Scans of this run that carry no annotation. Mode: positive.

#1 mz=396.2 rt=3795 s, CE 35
269.0 100.00
270.1 18.03
292.2 10.27
350.3 32.91
377.3 10.60
378.2 14.62

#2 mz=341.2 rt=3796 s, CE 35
135.0 4.63
309.3 4.44
323.3 100.00

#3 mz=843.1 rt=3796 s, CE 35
489.2 34.94
544.7 19.10
596.0 53.27
611.0 16.13
637.9 30.54
646.2 34.11
662.1 17.93
680.2 44.78
762.6 53.17
778.9 38.87
780.2 87.30
799.1 28.20
811.1 60.21
825.5 100.00

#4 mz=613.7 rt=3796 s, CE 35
211.3 11.57
264.1 6.49
267.4 8.35
311.0 64.26
319.1 12.16
320.1 12.37
327.2 24.13
348.9 9.70
355.1 17.19
359.1 10.85
395.2 52.39
412.1 22.63
417.1 11.49
433.0 10.82
467.3 26.27
472.7 10.84
477.9 7.10
481.2 5.84
483.4 16.98
489.5 10.87
509.1 6.49
510.5 18.14
512.0 7.42
527.4 25.90
539.4 30.57
567.4 27.95
569.5 7.07
573.4 14.39
577.5 20.34
585.0 7.07
586.5 12.20
595.6 69.38
596.3 100.00
598.2 11.68
599.4 24.00
604.8 31.08

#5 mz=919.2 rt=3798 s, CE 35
287.0 100.00

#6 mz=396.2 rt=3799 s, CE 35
269.0 100.00
270.1 13.04
292.3 6.63
350.2 29.57
377.2 5.45
378.2 8.62

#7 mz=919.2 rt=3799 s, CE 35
287.0 100.00
288.2 22.88

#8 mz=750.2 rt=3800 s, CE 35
217.2 5.00
324.0 12.94
423.2 11.65
481.9 10.89
491.9 6.30
498.5 35.86
520.2 27.93
527.4 33.72
597.2 6.91
635.4 8.33
676.2 6.88
685.3 21.68
687.2 5.44
697.5 4.12
703.8 8.06
715.4 7.76
726.8 11.29
730.9 18.51
731.9 100.00
732.5 9.40

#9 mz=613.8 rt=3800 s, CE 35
190.2 37.57
230.7 11.82
335.2 7.12
360.3 14.71
365.2 34.55
372.0 5.25
382.3 16.36
394.9 13.33
410.3 11.23
415.0 5.43
433.2 7.68
439.3 4.94
441.4 20.46
475.6 32.69
480.5 14.50
485.4 41.31
503.4 43.43
526.5 10.25
535.6 11.40
537.3 13.61
551.5 11.44
553.8 39.72
559.6 5.50
560.9 41.94
565.4 6.02
566.8 21.42
567.5 28.66
569.5 93.16
576.7 8.16
577.8 19.80
589.5 5.98
590.7 16.06
595.2 100.00
596.3 31.93
604.1 77.93
613.7 9.12

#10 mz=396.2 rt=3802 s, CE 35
269.1 100.00
270.1 11.31
292.3 7.59
350.2 24.56
377.3 4.60
378.2 7.02

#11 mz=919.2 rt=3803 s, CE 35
287.0 100.00
288.1 31.42

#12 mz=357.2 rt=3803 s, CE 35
321.2 13.59
339.3 100.00

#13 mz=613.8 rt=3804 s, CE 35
271.2 15.19
279.4 23.62
287.4 10.89
308.1 12.76
323.3 48.07
324.4 8.85
339.1 13.99
349.3 34.18
357.5 14.39
358.9 30.57
407.3 22.22
419.1 16.37
465.1 35.35
467.2 13.95
469.8 18.46
472.3 25.15
475.4 28.96
477.4 10.00
483.2 11.57
484.4 27.34
500.3 44.92
515.2 15.60
520.1 41.46
523.0 34.96
525.2 50.39
538.6 18.98
541.2 24.02
549.8 40.92
553.3 26.10
555.4 42.97
556.3 14.82
567.2 21.23
568.1 19.68
581.1 11.56
595.5 74.76
596.3 100.00

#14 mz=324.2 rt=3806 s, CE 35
268.1 100.00

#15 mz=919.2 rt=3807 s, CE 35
287.0 100.00
288.1 28.78

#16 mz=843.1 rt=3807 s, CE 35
380.3 10.91
433.4 14.71
445.1 48.17
489.3 8.65
535.1 15.50
543.7 29.20
566.2 30.76
694.9 10.40
732.3 25.76
745.6 20.91
768.4 15.76
799.9 6.56
807.6 37.79
824.3 100.00
825.1 16.98

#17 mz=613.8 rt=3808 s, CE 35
208.3 15.20
209.1 30.00
250.0 21.11
253.1 12.60
257.2 21.12
270.8 16.48
285.4 17.77
291.6 29.79
298.0 31.79
307.1 10.77
319.1 11.30
325.8 15.36
341.0 23.18
343.1 32.32
351.4 12.60
353.5 23.71
367.0 36.01
391.2 32.71
395.2 15.53
411.3 24.61
435.2 17.26
467.4 14.12
468.5 13.66
481.2 11.97
484.1 13.88
515.6 15.34
521.4 13.22
523.0 22.63
554.4 11.99
555.2 17.91
566.5 11.32
569.1 12.90
572.2 54.88
578.1 23.33
595.1 79.74
596.3 100.00

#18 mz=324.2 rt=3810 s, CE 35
268.1 100.00

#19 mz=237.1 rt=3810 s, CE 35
192.0 100.00
209.0 29.03
219.2 17.99
219.9 27.64

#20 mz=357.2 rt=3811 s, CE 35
321.2 8.87
339.2 100.00

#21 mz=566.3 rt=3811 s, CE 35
259.2 9.09
263.2 4.14
274.1 7.55
291.2 5.37
293.2 100.00
316.0 5.51
419.2 34.91
420.2 5.80
437.3 43.38
491.1 16.27
548.1 37.06

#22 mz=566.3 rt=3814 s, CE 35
259.1 10.17
274.0 4.78
275.2 4.75
291.1 4.86
293.3 100.00
419.2 42.80
437.2 30.91
491.3 21.33
548.2 35.96

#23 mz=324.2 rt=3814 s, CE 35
268.1 100.00

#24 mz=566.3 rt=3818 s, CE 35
259.2 9.43
291.2 8.56
293.1 100.00
419.3 40.19
420.3 6.17
437.2 31.98
473.3 4.41
491.2 16.96
548.2 27.10

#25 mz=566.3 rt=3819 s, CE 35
259.0 4.33
274.1 5.14
293.1 100.00
294.2 28.22
419.3 17.18
420.3 16.13
437.2 12.37
438.3 11.35
491.2 7.11
492.3 8.09
548.2 10.36
549.3 14.12

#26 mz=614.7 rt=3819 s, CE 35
175.2 14.89
176.9 16.02
251.0 7.80
264.0 23.78
274.2 9.39
287.1 8.97
292.9 12.63
354.2 38.18
373.9 8.34
381.8 19.15
395.3 9.45
409.2 8.88
425.8 24.90
427.3 26.07
434.3 27.42
468.1 10.17
474.0 9.27
483.8 8.38
525.2 56.98
532.6 34.25
535.4 21.86
538.2 24.00
542.6 10.08
550.9 9.42
553.2 22.81
567.7 11.13
569.2 94.87
570.6 18.49
578.1 17.21
578.8 15.98
586.2 11.31
587.1 31.47
593.2 24.04
594.8 34.23
596.1 91.70
597.3 100.00

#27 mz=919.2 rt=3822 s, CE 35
287.1 100.00

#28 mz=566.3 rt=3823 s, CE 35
259.1 4.97
274.1 6.41
293.2 100.00
294.1 33.59
419.3 14.56
420.2 12.59
437.2 17.44
438.3 12.09
491.4 8.98
492.4 5.62
548.3 7.75
549.3 11.80

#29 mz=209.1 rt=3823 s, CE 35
176.9 100.00

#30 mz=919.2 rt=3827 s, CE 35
287.0 100.00

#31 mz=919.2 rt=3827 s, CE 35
287.0 100.00
288.0 24.11

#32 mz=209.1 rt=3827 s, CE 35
177.0 100.00

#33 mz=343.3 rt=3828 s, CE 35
307.2 5.82
325.2 100.00

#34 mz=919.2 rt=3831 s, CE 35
287.0 100.00

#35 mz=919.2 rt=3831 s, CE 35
287.0 100.00
288.0 21.18

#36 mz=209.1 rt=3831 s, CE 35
176.9 100.00

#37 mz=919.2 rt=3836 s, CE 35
287.0 100.00
288.1 21.42

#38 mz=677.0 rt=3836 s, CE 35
192.9 40.80
267.1 39.60
283.3 36.52
287.0 8.82
369.9 23.35
397.2 12.35
441.3 38.75
447.3 60.94
459.9 21.78
463.0 11.18
479.0 18.21
503.6 28.00
523.4 22.99
553.3 25.59
554.0 13.16
565.6 18.49
572.8 90.28
581.1 37.30
584.4 34.16
591.3 27.56
617.5 31.35
618.2 53.71
631.1 47.29
632.3 100.00
641.2 76.51
643.3 12.37
645.2 13.65
649.2 7.77
662.5 64.16

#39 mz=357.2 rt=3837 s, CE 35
321.3 10.80
339.2 100.00

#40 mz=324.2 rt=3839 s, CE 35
268.1 100.00

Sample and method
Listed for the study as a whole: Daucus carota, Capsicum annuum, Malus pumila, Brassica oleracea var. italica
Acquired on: LTQ-FT (Thermo Fisher Scientific)
This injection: isolate: KDRI2022_SE62_KP004; organism: Daucus carota; tissue: root
Project: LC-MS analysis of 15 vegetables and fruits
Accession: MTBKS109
